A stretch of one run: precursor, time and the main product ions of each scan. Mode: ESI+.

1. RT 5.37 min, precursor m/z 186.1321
75.0287:34 77.0052:10 99.0628:15 113.9663:7 121.0690:14 127.0946:35 131.0034:11 145.1067:37 146.9623:8 156.0630:10 163.1165:100 163.9404:18 181.1261:54 182.1236:10

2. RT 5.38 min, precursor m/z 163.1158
89.0651:21 101.0342:24 110.0406:31 113.9662:35 117.0620:19 117.9575:29 118.0675:23 130.0462:22 130.9624:21 137.0564:54 149.0123:20 149.0683:100 158.0683:21 163.1174:23

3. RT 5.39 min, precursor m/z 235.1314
116.0327:8 131.0029:20 131.0376:6 138.9830:7 149.9974:6 155.0354:6 176.9999:5 194.9435:8 207.0569:5 207.9714:8 209.0302:8 212.8963:7 213.9246:6 235.1316:100

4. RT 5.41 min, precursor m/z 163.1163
84.9599:34 89.0686:49 122.0581:25 124.0930:22 127.0635:22 128.0528:72 137.0508:31 139.0500:26 140.0597:28 143.0571:22 144.9947:24 149.0656:100 151.0672:83 160.0710:43

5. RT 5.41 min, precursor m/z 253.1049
99.9911:19 118.9937:18 121.1039:28 123.0442:100 123.1194:21 132.0253:15 139.9983:18 175.0787:19 177.1280:18 212.9318:15 222.0313:19 228.9998:14 244.8842:14 253.1067:43

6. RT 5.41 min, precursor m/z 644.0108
89.0602:48 166.0786:28 251.0796:23 377.9391:23 401.0129:22 403.4120:22 445.5324:30 539.9267:31 568.6070:24 589.6345:22 612.9519:23 629.3037:33 630.6168:27 644.0172:100

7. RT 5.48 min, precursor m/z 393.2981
172.9935:11 204.9242:10 218.8941:9 232.8471:9 244.9346:11 259.0317:15 265.0989:9 285.0754:9 314.9943:9 329.1897:10 369.1874:10 372.4008:12 373.8592:9 393.2958:100

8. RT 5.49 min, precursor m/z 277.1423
117.0730:5 156.0626:6 164.9909:5 168.9872:5 195.9142:7 200.9306:6 220.0512:5 227.0476:5 237.0851:5 252.9596:8 255.0069:7 256.0309:6 266.9245:5 277.1407:100

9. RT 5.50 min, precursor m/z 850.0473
228.9138:7 245.9343:8 246.9172:6 247.9333:6 299.9292:11 358.9357:6 543.9595:7 611.8352:7 660.7801:7 747.7252:7 800.7316:8 807.9983:100 809.0079:18 850.0468:21

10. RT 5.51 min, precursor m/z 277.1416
142.9651:15 145.9646:16 146.9745:21 156.0773:15 185.0979:23 190.1073:20 200.0973:17 205.9758:23 212.0256:15 212.9532:17 219.0757:17 236.9403:21 265.9716:20 277.1388:100

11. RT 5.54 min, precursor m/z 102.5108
79.0187:41 80.0212:3 85.0281:3 86.0245:4 88.0242:100 89.0257:6 97.0286:40 98.0265:3 100.0345:4

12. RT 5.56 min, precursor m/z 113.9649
81.9977:26 90.9481:48 91.0036:91 91.1117:3 92.0014:26 97.9677:3 100.0072:23 100.9481:7 101.0041:28 103.9481:9 105.0213:10 109.9395:5 112.0397:8 113.9650:100

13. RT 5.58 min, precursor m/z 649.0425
89.0612:100 168.1074:20 177.1131:48 188.1100:23 221.1422:21 275.1310:29 297.1389:23 302.9240:21 404.6505:24 409.2134:21 452.4787:26 587.4655:23 613.3443:29 634.3654:24

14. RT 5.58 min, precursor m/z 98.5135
77.9858:10 78.0034:8 79.0095:9 82.0677:4 87.0055:100 95.0126:11 95.0326:11 96.0111:86 97.0121:11

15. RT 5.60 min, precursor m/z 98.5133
77.9971:8 86.0964:7 86.9478:8 87.0043:100 88.0041:4 89.9736:3 95.0332:7 96.0100:61

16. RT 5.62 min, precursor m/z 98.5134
77.0007:20 79.9436:10 82.9976:21 87.0048:100 96.0114:72

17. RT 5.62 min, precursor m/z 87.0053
75.0134:44 84.0160:100 87.0040:16

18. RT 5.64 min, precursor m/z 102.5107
77.0098:2 79.0196:29 85.0327:1 88.0245:100 89.0242:2 97.0296:56 100.0353:1

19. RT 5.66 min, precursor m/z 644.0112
89.0599:51 133.0883:58 137.0603:20 177.1064:39 184.9893:22 289.8150:26 372.9514:23 424.1757:23 463.4734:27 528.4848:20 538.7790:21 569.3086:20 628.0717:20 644.0118:100

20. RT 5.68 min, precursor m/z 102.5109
79.0193:47 86.9957:4 88.0254:100 89.0215:5 91.0022:11 97.0297:35 101.0076:4

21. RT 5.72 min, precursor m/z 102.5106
74.9952:4 75.0854:2 79.0201:72 81.9974:4 82.9939:5 88.0247:100 88.0626:6 89.0205:4 91.0010:4 92.0002:6 97.0024:4 97.0291:46 99.0312:4

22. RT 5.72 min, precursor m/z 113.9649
81.9956:17 82.9963:5 84.0158:4 90.9488:20 91.0024:100 92.0016:24 100.0076:23 100.9423:5 101.0043:10 102.0102:12 108.9579:9 109.0127:7 110.9758:5 113.9642:53

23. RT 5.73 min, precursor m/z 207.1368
84.9596:11 102.9695:5 109.0656:6 123.9709:10 125.9864:19 143.9965:10 145.1039:6 149.0181:14 163.9994:6 164.9653:6 164.9818:10 183.9683:7 184.9937:11 207.1361:100

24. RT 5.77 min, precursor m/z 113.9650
81.9975:16 82.9941:7 83.0605:13 90.9479:31 91.0029:100 91.0258:6 91.9998:18 97.0668:7 100.0137:7 101.0070:6 106.0166:8 108.0142:5 108.9565:6 113.9647:68

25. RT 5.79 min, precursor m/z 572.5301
131.0028:25 133.0849:21 177.1128:20 228.0707:16 388.4686:17 441.0760:18 453.9737:17 494.5511:19 496.7597:18 512.8362:17 526.5104:100 527.0045:30 527.5084:31 570.5543:24

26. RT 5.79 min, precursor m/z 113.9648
81.9993:8 82.9966:11 84.1174:6 89.0059:9 90.9484:33 91.0037:54 92.0015:42 95.0863:6 98.9744:7 100.0074:21 100.9441:15 101.0105:10 104.0076:8 113.9652:100

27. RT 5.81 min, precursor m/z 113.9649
81.9971:22 82.9963:29 90.0031:15 90.9487:59 91.0024:91 92.0010:31 94.0200:14 100.0076:31 100.9487:11 103.0123:12 106.9497:13 107.9431:12 108.9603:23 113.9640:100

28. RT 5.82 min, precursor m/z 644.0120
137.0631:23 172.9596:21 182.1038:21 279.2866:22 287.1433:26 371.7202:22 395.0466:23 435.3317:22 455.3363:32 472.4496:23 525.8928:25 526.5078:31 554.2537:30 644.0128:100

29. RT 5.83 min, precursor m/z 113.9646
81.9974:19 82.9939:22 84.0161:6 90.9482:42 91.0015:100 92.0021:12 93.0194:9 100.0079:23 100.9432:5 101.0012:6 103.0141:14 108.9635:5 113.9659:44

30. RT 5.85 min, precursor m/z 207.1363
84.9595:25 95.0687:8 119.0022:10 121.9130:10 125.9897:32 148.9403:11 149.0127:16 156.9963:13 167.1109:11 178.0211:12 182.9422:11 186.1121:13 203.0050:16 207.1378:100

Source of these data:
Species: Mus musculus
Acquired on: maXis 4G
Preparation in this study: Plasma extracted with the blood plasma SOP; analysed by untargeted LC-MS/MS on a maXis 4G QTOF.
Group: specific-pathogen-free mouse
Study: Nobel twin study blood plasma
